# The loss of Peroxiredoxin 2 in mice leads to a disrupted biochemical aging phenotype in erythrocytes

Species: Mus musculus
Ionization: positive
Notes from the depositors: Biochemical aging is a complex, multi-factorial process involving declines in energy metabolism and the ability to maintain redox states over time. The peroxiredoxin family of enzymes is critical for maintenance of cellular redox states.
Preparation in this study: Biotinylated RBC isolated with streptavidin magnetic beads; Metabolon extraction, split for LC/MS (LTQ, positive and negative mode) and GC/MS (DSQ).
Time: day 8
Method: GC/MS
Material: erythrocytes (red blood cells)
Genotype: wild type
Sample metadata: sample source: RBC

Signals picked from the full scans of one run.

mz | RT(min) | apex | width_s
431.0 | 15.61 | 6.8e4 | 2
119.2 | 15.61 | 6.4e4 | 1
80.8 | 15.61 | 5.9e4 | 1
203.3 | 15.62 | 7.6e4 | 1
503.2 | 15.62 | 6.9e4 | 2
59.1 | 15.63 | 1.2e5 | 3
356.2 | 15.63 | 8.2e4 | 2
266.2 | 15.63 | 6.2e4 | 3
428.2 | 15.63 | 6.2e4 | 2
118.9 | 15.63 | 8.3e4 | 1
117.0 | 15.63 | 7.8e4 | 2
206.0 | 15.64 | 2.3e5 | 4
146.1 | 15.64 | 1.1e5 | 2
190.3 | 15.64 | 9.4e4 | 4
219.2 | 15.64 | 7.3e4 | 2
205.3 | 15.65 | 2.4e5 | 2
324.4 | 15.65 | 1.2e5 | 2
431.1 | 15.65 | 6.6e4 | 6
279.8 | 15.65 | 7.7e4 | 4
55.1 | 15.65 | 7.6e4 | 1
267.5 | 15.65 | 6.5e4 | 2
72.3 | 15.66 | 2.0e5 | 2
284.0 | 15.66 | 9.1e4 | 1
204.1 | 15.66 | 1.1e5 | 2
131.1 | 15.66 | 9.4e4 | 3
133.3 | 15.67 | 1.6e5 | 2
280.4 | 15.67 | 1.5e5 | 1
222.3 | 15.67 | 6.9e4 | 6
328.1 | 15.67 | 6.7e4 | 1
95.3 | 15.67 | 6.1e4 | 4
148.1 | 15.67 | 1.2e5 | 14
429.7 | 15.67 | 8.1e4 | 3
268.2 | 15.68 | 6.2e4 | 3
89.0 | 15.68 | 6.2e4 | 1
96.3 | 15.68 | 1.4e5 | 2
163.1 | 15.69 | 9.7e4 | 3
77.1 | 15.69 | 7.4e4 | 5
220.2 | 15.69 | 6.9e4 | 4
325.1 | 15.70 | 2.0e5 | 8
165.2 | 15.70 | 7.1e4 | 1
